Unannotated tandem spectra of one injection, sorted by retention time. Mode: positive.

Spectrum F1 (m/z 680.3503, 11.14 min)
**minor [≤ 8 %]** 215.1429,223.0511,241.0638,271.2062,297.1220,335.1792,336.1808,453.1254,454.1243,510.1881,565.2498,566.2537,621.3108,622.3161
**intermediate [8–33 %]** 279.1151,509.1872,644.2969
**dominant [> 33 %]** 643.2936

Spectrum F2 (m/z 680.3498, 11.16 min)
**minor [≤ 8 %]** 123.0374,215.1417,271.2072,280.1145,297.1238,335.1752,336.1855,397.0633,510.1902,565.2479,566.2512,621.3134
**intermediate [8–33 %]** 223.0512,279.1158,453.1237,509.1870,644.3006
**dominant [> 33 %]** 643.2938

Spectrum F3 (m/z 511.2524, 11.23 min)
**intermediate [8–33 %]** 509.2542
**dominant [> 33 %]** 109.0967,123.0376,137.0524,179.1003,181.0828,193.0804,223.0912,237.1101,251.0917,251.1217,255.1205,265.1380,267.1199,295.1176,295.1602,313.1660,323.1506

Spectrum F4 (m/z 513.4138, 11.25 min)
**minor [≤ 8 %]** 97.0598,121.0581,137.0569,138.0630,181.0821,193.0841,195.0972,209.0757,211.0931,223.0922,237.1084,267.1197,269.1379,283.1099,327.1412,511.2911
**intermediate [8–33 %]** 123.0399
**dominant [> 33 %]** 513.4138

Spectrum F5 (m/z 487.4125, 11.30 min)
**minor [≤ 8 %]** 109.0984,123.0408,123.0771,137.0520,153.0899,179.1020,181.0824,223.0888,235.1304,255.1177
**intermediate [8–33 %]** 485.3986
**dominant [> 33 %]** 487.4128

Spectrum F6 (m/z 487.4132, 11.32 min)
**minor [≤ 8 %]** 223.0792,249.1131,255.1214,269.1315,431.3535
**intermediate [8–33 %]** 123.0394,485.4001
**dominant [> 33 %]** 487.4137

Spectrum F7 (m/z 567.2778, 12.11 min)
**intermediate [8–33 %]** 123.0386,137.0549,181.0816,205.0832,207.0994,209.0774,237.1100,253.1024,281.2947,283.2807,299.3070,309.3249,311.3177,325.1591,327.3345,329.1562
**dominant [> 33 %]** 282.2799,310.3127

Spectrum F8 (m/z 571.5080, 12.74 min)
**intermediate [8–33 %]** 123.0377,137.0536,163.0697,179.0690,181.0827,209.0798,221.1134,223.0957,251.1241,253.1022,255.1196,267.1227,295.1221,295.1490,313.1646,329.1577,569.4901
**dominant [> 33 %]** 571.5072

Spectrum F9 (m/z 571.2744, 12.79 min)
**dominant [> 33 %]** 121.0592,123.0389,137.0538,179.1027,181.0840,193.0827,195.0990,197.0789,209.0764,221.1139,223.0939,237.1100,249.1123,255.1212,295.1544,297.1295,325.1643,329.1574

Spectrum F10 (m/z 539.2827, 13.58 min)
**minor [≤ 8 %]** 137.0551,181.0820,193.0822,195.0969,209.0769,235.1263,237.1086,251.0900,251.1227,255.1207,293.1341,295.1507,311.1484
**intermediate [8–33 %]** 123.0386,281.2956,283.2839,299.3062
**dominant [> 33 %]** 282.2806

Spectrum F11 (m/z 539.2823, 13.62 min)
**minor [≤ 8 %]** 121.0585,179.1040,207.0967,223.0931
**intermediate [8–33 %]** 123.0386,137.0555,179.0659,181.0811,193.0804,195.0970,209.0775,237.1098,279.1217,281.2963,283.2817,295.1474,299.3059
**dominant [> 33 %]** 282.2797

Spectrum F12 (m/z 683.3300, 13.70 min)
**intermediate [8–33 %]** 207.0980,223.0933,307.1538,321.1678,329.1590,369.1913,381.1869,385.1819,552.3349
**dominant [> 33 %]** 123.0384,183.0614,193.0827,209.0773,237.1067,255.1192,325.1635,495.2654,551.3319

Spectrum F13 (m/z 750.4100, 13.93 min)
**minor [≤ 8 %]** 181.0845,197.0784,221.1161,237.1114,251.1230,255.1197,281.1352,329.1585,387.2040,693.3481,713.3824
**intermediate [8–33 %]** 123.0385,137.0541,184.0719,712.3845
**dominant [> 33 %]** 709.3796,710.3828,711.3826

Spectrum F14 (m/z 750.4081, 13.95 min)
**minor [≤ 8 %]** 137.0551,179.0669,181.0831,193.0807,197.0805,237.1110,293.1713,329.1616,387.2066,693.3525,713.3830
**intermediate [8–33 %]** 123.0388,184.0721,255.1180,712.3852
**dominant [> 33 %]** 709.3852,710.3882,711.3799

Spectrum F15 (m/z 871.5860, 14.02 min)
**minor [≤ 8 %]** 137.0571,181.0845,193.0877,197.0767,251.1361,267.1321,403.2204,427.2423,499.2614
**intermediate [8–33 %]** 123.0398,255.1246,534.2648,595.2997
**dominant [> 33 %]** 533.2676,592.2764,593.2856,594.2909,871.5851

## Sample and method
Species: Homo sapiens
Mass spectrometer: maXis
Extract: ethyl acetate and methanol
Method: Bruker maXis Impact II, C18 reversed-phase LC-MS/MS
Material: sputum
Clinical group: cystic fibrosis
Title: Longitudinal CF Sputum Samples
